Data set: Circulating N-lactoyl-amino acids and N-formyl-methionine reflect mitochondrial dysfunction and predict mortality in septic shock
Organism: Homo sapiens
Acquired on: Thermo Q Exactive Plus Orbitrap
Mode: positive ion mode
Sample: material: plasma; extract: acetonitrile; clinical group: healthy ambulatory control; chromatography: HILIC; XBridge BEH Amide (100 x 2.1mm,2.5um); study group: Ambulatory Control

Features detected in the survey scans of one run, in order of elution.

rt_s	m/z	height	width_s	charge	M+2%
108	154.086	1.8e5	22	-	-
108	84.395	1.5e5	6	-	-
108	157.076	1.4e5	25	-	-
108	128.107	1.4e5	14	-	-
108	168.102	1.2e5	20	-	-
108	760.640	1.1e5	10	-	-
108	184.060	1.1e5	6	-	-
108	87.510	1.0e5	10	-	-
108	476.276	8.6e4	6	-	-
108	152.071	8.2e4	22	-	-
108	414.321	6.7e4	10	-	-
108	135.080	6.2e4	85	-	-
108	807.634	6.0e4	12	-	-
108	876.683	5.8e4	7	-	-
108	773.653	5.6e4	10	-	-
108	226.130	5.1e4	5	-	-
108	138.074	4.6e4	21	-	-
108	186.112	4.4e4	12	-	-
108	73.076	4.4e4	8	-	-
108	184.097	4.0e4	12	-	-
109	400.342	9.4e5	6	1	-
109	424.342	5.8e5	6	1	-
109	676.546	5.7e5	7	-	-
109	673.527	2.9e5	6	1	-
109	78.173	2.4e5	7	-	-
109	145.076	2.0e5	13	-	-
109	130.086	2.0e5	15	-	-
109	142.086	1.9e5	19	-	-
109	540.365	1.8e5	8	-	-
109	490.291	1.4e5	7	-	-
109	192.105	1.2e5	6	-	-
109	124.050	9.1e4	8	-	-
109	369.351	9.0e4	19	-	-
109	628.537	8.9e4	8	-	-
109	175.034	8.2e4	7	-	-
109	788.671	7.1e4	39	-	-
109	906.599	6.9e4	5	-	-
109	170.071	6.1e4	16	-	-
109	316.118	5.8e4	5	-	-
109	793.592	5.2e4	5	-	-
109	208.133	4.8e4	12	-	-
109	846.665	4.6e4	16	-	-
110	218.092	8.5e5	14	1	-
110	182.069	3.1e5	8	-	-
110	398.326	2.6e5	7	-	-
110	725.557	2.2e5	12	1	-
110	199.144	2.1e5	7	-	-
110	90.091	1.5e5	38	-	-
110	111.055	1.3e5	14	-	-
110	141.102	1.3e5	12	-	-
110	723.541	1.2e5	10	1	-
110	358.277	9.9e4	5	-	-
110	396.310	8.8e4	5	-	-
110	315.134	8.3e4	14	-	-
110	872.769	7.7e4	17	1	-
110	203.054	7.7e4	10	-	-
110	196.097	7.6e4	22	-	-
110	155.107	6.7e4	12	-	-
110	222.099	6.6e4	13	-	-
110	902.815	5.6e4	24	-	-
110	615.245	5.3e4	11	-	-
110	887.562	5.1e4	10	-	-
110	386.326	4.8e4	6	-	-
110	134.118	4.2e4	84	-	-
110	280.264	4.1e4	18	-	-
110	115.087	4.0e4	10	-	-
111	285.123	3.6e5	25	-	-
111	86.060	2.3e5	11	-	-
111	115.050	1.9e5	10	-	-
111	394.295	1.3e5	6	-	-
111	182.081	8.8e4	13	-	-
111	875.788	8.4e4	33	-	-
111	697.525	6.4e4	10	-	-
111	349.139	5.5e4	18	-	-
111	805.554	4.6e4	10	-	-
111	170.081	3.8e4	13	-	-
113	370.295	8.0e5	10	1	-
113	213.098	6.6e5	13	1	-
113	358.295	2.9e5	11	1	-
113	372.311	2.6e5	7	1	-
113	100.072	2.3e5	10	-	-
113	330.246	1.2e5	7	-	-
113	585.260	1.0e5	8	-	-
113	796.524	6.5e4	12	-	-
113	600.281	5.9e4	30	-	-
113	151.087	5.8e4	12	-	-
113	833.649	5.8e4	16	-	-
113	72.044	5.0e4	16	-	-
113	117.139	4.6e4	6	-	-
113	224.128	4.3e4	10	-	-
113	174.079	4.1e4	13	-	-
113	230.102	3.8e4	11	-	-
114	122.081	2.2e5	40	-	-
114	269.113	1.2e5	11	-	-
114	187.144	1.0e5	13	-	-
114	876.799	1.0e5	31	1	-
114	185.103	1.0e5	18	-	-
114	552.402	8.0e4	25	-	-
114	93.021	7.6e4	33	-	-
114	148.039	5.9e4	33	-	-
114	112.076	5.5e4	23	-	-
114	192.159	5.2e4	5	-	-
114	835.665	3.8e4	17	-	-
115	566.321	3.3e5	16	1	-
115	168.066	7.9e4	21	-	-
115	551.390	7.8e4	16	-	-
115	352.165	6.9e4	35	-	-
115	138.066	6.1e4	22	-	-
115	900.799	5.6e4	29	-	-
116	114.091	7.8e5	23	-	-
116	178.090	4.6e5	13	-	-
116	104.107	2.5e5	6	-	-
116	874.785	1.4e5	31	-	-
116	100.071	1.0e5	11	-	-
116	146.980	9.9e4	26	-	-
116	178.086	9.1e4	19	-	-
116	590.322	8.5e4	11	-	-
116	256.263	6.4e4	34	-	-
116	561.315	6.3e4	25	-	-
116	129.139	5.8e4	11	-	-
116	161.018	5.6e4	13	-	-
116	136.062	4.2e4	7	-	-
117	175.087	7.0e5	22	1	-
117	562.327	2.4e5	13	1	-
117	239.149	1.4e5	13	-	-
117	183.065	1.0e5	10	-	-
117	388.254	9.2e4	13	-	-
117	75.100	9.1e4	29	-	-
117	466.329	8.6e4	27	-	-
117	582.295	8.6e4	10	-	-
117	583.427	8.3e4	15	-	-
117	256.175	7.4e4	11	-	-
117	228.232	6.7e4	86	-	-
117	289.249	5.3e4	17	-	-
117	89.071	4.4e4	13	-	-
117	388.306	4.1e4	9	-	-
119	195.123	2.7e5	13	-	-
119	158.060	1.2e5	27	-	-
119	327.008	6.3e4	34	-	-
119	184.170	5.5e4	6	-	-
119	411.329	3.6e4	18	-	-
120	560.312	2.1e5	13	-	-
120	532.338	1.0e5	15	-	-
120	214.090	5.8e4	34	-	-
120	536.296	5.0e4	17	-	-
120	187.126	4.3e4	10	-	-
120	144.065	4.3e4	6	-	-
120	212.118	4.0e4	17	-	-
120	604.408	3.9e4	7	-	-
120	399.347	3.8e4	33	-	-
121	580.409	3.6e5	11	-	-
121	582.424	2.9e5	16	-	-
121	527.379	1.5e5	27	-	-
121	300.201	1.1e5	15	-	-
121	344.228	1.0e5	15	-	-
121	559.299	8.2e4	13	-	-
121	149.071	7.6e4	17	-	-
121	147.055	7.5e4	44	-	-
121	166.086	7.4e4	27	-	-
121	296.135	6.7e4	7	-	-
121	279.102	6.0e4	15	-	-
121	478.197	6.0e4	29	-	-
121	189.066	5.6e4	10	-	-
121	223.084	3.9e4	10	-	-
122	126.091	5.0e5	13	1	-
122	125.107	1.8e5	12	-	-
122	207.110	1.7e5	12	-	-
122	345.283	1.4e5	25	-	-
122	155.081	8.8e4	13	-	-
122	227.175	8.4e4	15	-	-
122	302.244	5.9e4	18	-	-
122	432.281	5.4e4	17	-	-
122	801.680	5.1e4	11	-	-
122	89.060	4.5e4	10	-	-
122	157.097	4.3e4	15	-	-
122	197.129	4.3e4	8	-	-
122	101.060	4.1e4	13	-	-
124	226.180	2.8e5	22	1	-
124	151.096	2.4e5	11	-	-
124	904.590	1.8e5	10	1	30
124	143.118	1.1e5	14	-	-
124	79.021	8.9e4	7	-	-
124	230.186	8.7e4	11	-	-
124	227.139	7.5e4	29	-	-
124	168.123	7.2e4	10	-	-
124	167.081	6.8e4	27	-	-
124	496.410	5.8e4	6	-	-
124	96.044	5.8e4	16	-	-
124	511.394	5.8e4	22	-	-
124	192.102	5.0e4	17	-	-
124	186.125	4.8e4	13	-	-
124	165.066	4.8e4	11	-	-
124	476.306	4.7e4	6	-	-
124	166.062	4.3e4	22	-	-
124	173.078	4.1e4	7	-	-
125	86.096	2.6e5	6	-	-
125	100.112	1.7e5	88	-	-
125	337.142	1.3e5	25	-	-
125	627.534	1.0e5	12	1	-
125	205.086	7.6e4	54	-	-
125	196.133	7.1e4	15	-	-
125	495.963	7.0e4	27	-	-
125	522.223	5.7e4	18	-	-
125	113.071	5.6e4	31	-	-
125	192.065	4.9e4	7	-	-
125	806.470	4.8e4	13	-	-
125	82.053	4.7e4	76	-	-
126	244.191	3.1e5	22	1	-
126	243.182	2.7e5	11	-	-
126	81.045	1.2e5	79	-	-
126	173.129	8.9e4	14	-	-
126	504.343	7.5e4	7	-	-
126	97.076	4.5e4	79	-	-
126	887.563	4.0e4	10	-	-
126	113.107	3.2e4	65	-	-
127	124.897	5.8e4	16	-	-
127	140.082	5.3e4	13	-	-
127	464.314	5.1e4	25	-	-
127	140.071	4.9e4	18	-	-
127	174.112	4.5e4	35	-	-
128	132.102	3.6e4	34	-	-
130	478.328	1.8e5	24	-	-
130	502.327	1.1e5	13	-	-
130	495.973	8.5e4	20	-	-
130	333.144	8.5e4	25	-	-
130	123.047	6.3e4	11	-	-
130	462.202	5.6e4	35	-	-
130	200.128	4.6e4	36	-	-
130	507.364	4.1e4	17	-	-
130	194.092	3.9e4	7	-	-
130	178.123	3.8e4	14	-	-
130	206.081	3.5e4	12	-	-
130	250.093	3.3e4	7	-	-
131	480.345	1.0e6	25	1	-
131	496.302	7.8e5	27	1	-
131	496.310	7.1e5	27	1	-
131	86.096	2.8e5	5	-	-
131	550.387	2.3e5	27	-	-
131	780.456	2.1e5	13	-	-
131	520.299	2.0e5	23	-	-
131	410.326	1.6e5	24	-	-
131	512.361	1.3e5	24	-	-
131	522.314	1.1e5	7	-	-
131	572.370	1.1e5	10	-	-
131	496.710	8.5e4	18	-	-
131	141.066	7.1e4	14	-	-
131	592.469	5.4e4	24	-	-
131	135.047	5.2e4	11	-	-
131	620.230	4.9e4	11	-	-
131	564.438	4.1e4	21	-	-
131	408.180	3.8e4	21	-	-
131	124.997	3.4e4	17	-	-
132	169.097	5.2e5	21	1	-
132	508.340	4.1e5	24	-	-
132	570.356	3.6e5	28	-	-
132	104.071	2.4e5	13	-	-
132	164.074	2.1e5	10	-	-
132	658.286	1.9e5	28	1	-
132	574.317	1.2e5	27	-	-
132	153.059	1.1e5	14	-	-
132	213.123	9.1e4	13	-	-
132	496.717	9.0e4	16	-	-
132	230.140	8.2e4	77	-	-
132	549.375	7.8e4	27	-	-
132	331.267	6.9e4	24	-	-
132	243.134	6.9e4	42	-	-
132	490.369	6.6e4	24	-	-
132	126.895	6.1e4	14	-	-
132	502.419	5.9e4	24	-	-
132	206.067	5.5e4	50	-	-
132	539.389	4.8e4	7	-	-
132	500.320	4.6e4	7	-	-
132	140.011	4.2e4	13	-	-
132	387.293	4.1e4	24	-	-
132	212.128	4.0e4	10	-	-
132	603.534	3.6e4	7	-	-
133	130.159	3.2e5	8	1	-
133	98.060	6.9e4	36	-	-
133	496.464	6.1e4	17	-	-
133	194.104	5.9e4	8	-	-
133	122.096	5.8e4	20	-	-
133	364.142	5.1e4	17	-	-
133	130.083	4.9e4	25	-	-
133	536.407	4.2e4	12	-	-
133	307.202	3.6e4	6	-	-
133	159.113	3.5e4	7	-	-
134	340.248	2.2e5	25	1	16
134	496.410	8.7e4	16	-	-
134	71.072	4.0e4	22	-	-
134	131.090	3.5e4	22	-	-
136	496.389	2.5e5	25	-	-
136	520.380	2.0e5	27	1	-
136	510.393	2.0e5	17	-	-
136	524.412	1.4e5	27	-	-
136	154.063	1.3e5	12	-	-
136	520.392	9.4e4	10	-	-
136	128.071	7.9e4	44	-	-
136	226.107	7.1e4	27	-	-
136	496.216	6.7e4	17	-	-
136	110.060	6.5e4	35	-	-
136	279.159	6.4e4	52	-	-
136	622.228	6.2e4	16	-	-
136	994.680	4.8e4	18	-	-
136	582.296	4.8e4	12	-	-
136	276.199	4.8e4	18	-	-
136	124.334	4.1e4	25	-	-
136	130.587	3.7e4	22	-	-
136	502.435	3.6e4	11	-	-
136	346.009	3.5e4	57	-	-
137	80.050	4.9e5	57	-	-
137	167.056	1.6e5	13	-	-
137	481.312	1.2e5	22	-	-
137	318.134	7.8e4	27	-	-
137	115.050	6.3e4	16	-	-
137	317.150	5.8e4	45	-	-
137	198.112	4.4e4	40	-	-
137	200.004	4.1e4	12	-	-
137	127.050	4.1e4	11	-	-
137	416.336	3.4e4	17	-	-
138	520.372	1.6e5	17	-	-
138	497.373	1.4e5	24	-	-
138	581.411	1.0e5	13	-	-
138	108.044	5.3e4	13	-	-
138	73.076	4.8e4	71	-	-
138	496.184	3.4e4	10	-	-
139	442.352	3.7e4	19	-	-
139	99.092	3.7e4	13	-	-
140	991.672	9.9e5	17	1	19
140	578.392	5.2e5	12	1	-
140	183.113	2.3e5	15	-	-
140	532.338	1.0e5	16	-	-
140	977.655	5.6e4	7	-	-
140	241.093	5.1e4	11	-	-
140	201.139	4.6e4	12	-	-
140	172.152	3.7e4	17	-	-
142	136.039	7.7e5	12	1	-
142	480.309	4.5e5	26	-	-
142	251.128	1.2e5	22	-	-
142	552.377	6.9e4	12	-	-
142	528.308	6.8e4	29	-	-
142	119.086	6.5e4	46	-	-
142	520.287	5.6e4	5	-	-
142	568.409	4.8e4	7	-	-
142	176.139	4.2e4	23	-	-
142	187.108	4.0e4	15	-	-
142	530.357	4.0e4	6	-	-
142	217.107	3.7e4	16	-	-
142	188.092	3.5e4	11	-	-
142	279.102	3.5e4	22	-	-
142	110.184	3.3e4	13	-	-
143	328.248	8.1e5	29	1	4
143	526.292	5.8e5	27	1	-
143	116.071	5.0e5	19	-	-
143	558.295	3.6e5	11	1	-
143	154.050	3.5e5	13	1	-
143	177.066	2.2e5	16	-	-
143	338.232	2.0e5	23	1	-
143	777.987	1.3e5	5	2	-
143	151.061	1.0e5	11	-	-
143	230.175	8.4e4	17	-	-
143	989.655	6.3e4	19	-	-
143	392.288	6.2e4	41	-	-
143	492.308	5.3e4	25	-	-
143	259.177	4.7e4	7	-	-
143	196.097	4.7e4	9	-	-
143	191.022	4.4e4	12	-	-
143	251.078	4.1e4	9	-	-
143	179.064	3.6e4	13	-	-
144	502.292	9.5e5	21	1	-
144	482.360	9.4e5	23	1	6
144	104.107	4.3e5	35	-	-
144	416.316	1.7e5	23	1	-
144	127.087	1.1e5	13	-	-
144	279.170	1.0e5	11	-	-
144	765.988	1.0e5	7	2	-
144	212.164	6.3e4	18	-	-
144	85.028	5.7e4	19	-	-
144	384.274	5.2e4	26	-	-
144	786.451	4.9e4	12	-	-
144	530.321	4.8e4	17	-	-
144	206.081	4.6e4	12	-	-
144	157.076	4.5e4	19	-	-
144	600.327	4.5e4	18	-	-
144	218.150	4.2e4	11	-	-
144	877.803	3.5e4	8	-	-
145	454.293	6.9e5	25	1	-
145	175.048	4.1e5	14	1	-
145	516.306	2.6e5	9	1	-
145	504.308	2.3e5	12	1	-
145	448.306	1.8e5	32	1	-
145	540.365	1.6e5	27	1	-
145	305.186	1.2e5	14	-	-
145	274.183	9.1e4	14	-	-
145	532.281	8.3e4	7	-	-
145	134.081	7.7e4	6	-	-
145	388.306	7.2e4	28	-	-
145	540.305	6.8e4	10	-	-
145	235.173	6.8e4	11	-	-
145	194.081	6.6e4	13	-	-
145	147.076	5.6e4	7	-	-
